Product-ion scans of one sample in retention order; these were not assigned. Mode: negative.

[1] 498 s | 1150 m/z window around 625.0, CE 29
ms2:
  274.89: 100
  196.91: 80
  214.92: 71
  159.89: 69
  116.93: 60
  177.90: 53
  178.90: 45
  154.96: 44
  136.95: 39
  154.95: 39

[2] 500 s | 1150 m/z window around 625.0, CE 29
ms2:
  274.89: 100
  196.91: 79
  214.92: 72
  159.89: 70
  116.93: 56
  154.96: 42
  178.90: 40
  154.95: 39
  177.90: 38
  136.95: 33

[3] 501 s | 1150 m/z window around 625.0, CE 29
ms2:
  274.89: 100
  196.91: 82
  159.89: 72
  214.92: 54
  116.93: 50
  154.95: 45
  177.90: 45
  178.90: 41
  136.95: 32
  218.90: 30

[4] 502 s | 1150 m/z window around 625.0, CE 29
ms2:
  274.89: 100
  196.91: 90
  159.89: 75
  214.92: 60
  116.93: 59
  178.90: 52
  177.90: 51
  154.96: 44
  154.95: 40
  136.95: 38

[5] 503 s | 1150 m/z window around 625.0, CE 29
ms2:
  274.89: 100
  196.91: 75
  159.89: 60
  214.92: 60
  116.93: 60
  177.90: 43
  154.95: 35
  178.90: 34
  154.96: 32
  136.95: 32

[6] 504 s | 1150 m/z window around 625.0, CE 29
ms2:
  274.89: 100
  159.89: 76
  196.91: 73
  116.93: 63
  214.92: 57
  177.90: 45
  178.90: 41
  154.95: 36
  154.94: 33
  154.96: 33

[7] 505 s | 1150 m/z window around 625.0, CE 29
ms2:
  274.89: 100
  116.93: 72
  159.89: 64
  214.92: 62
  196.91: 61
  196.92: 61
  196.91: 50
  177.91: 42
  154.95: 41
  177.90: 41

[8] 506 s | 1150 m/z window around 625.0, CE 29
ms2:
  274.89: 100
  159.89: 79
  214.93: 72
  116.93: 72
  196.91: 70
  177.90: 55
  214.92: 54
  178.91: 43
  154.96: 42
  154.95: 33

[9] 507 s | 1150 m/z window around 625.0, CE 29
ms2:
  274.89: 100
  159.89: 70
  214.92: 65
  196.91: 65
  116.93: 62
  177.90: 44
  154.95: 41
  178.90: 35
  154.96: 34
  136.95: 30

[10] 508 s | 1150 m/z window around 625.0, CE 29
ms2:
  274.89: 100
  196.91: 79
  116.93: 66
  214.92: 66
  159.89: 65
  177.90: 46
  178.90: 42
  154.96: 40
  154.95: 37
  218.90: 36

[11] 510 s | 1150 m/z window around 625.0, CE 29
ms2:
  274.89: 100
  196.91: 98
  159.89: 78
  214.92: 70
  116.93: 65
  177.90: 54
  154.96: 43
  136.95: 42
  154.95: 40
  178.90: 40

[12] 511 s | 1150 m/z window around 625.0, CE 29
ms2:
  274.89: 100
  159.89: 66
  196.91: 61
  214.92: 52
  116.93: 51
  177.90: 46
  154.95: 35
  178.90: 32
  154.96: 30
  218.90: 24

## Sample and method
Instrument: Waters Xevo-G2-XS
Run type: pooled QC
Method: reversed phase C18, negative mode, Xevo G2-XS
Sample: chromatography: Reversed phase; Acquity BEH C8 (100 x 2.1mm, 1.7um); material: Macrophages
Study: Multiomics Analyses Reveal the Central Role of Pentose Phosphate Pathway in Resident Thymic Macrophages to Cope with Efferocytosis-Associated Stress
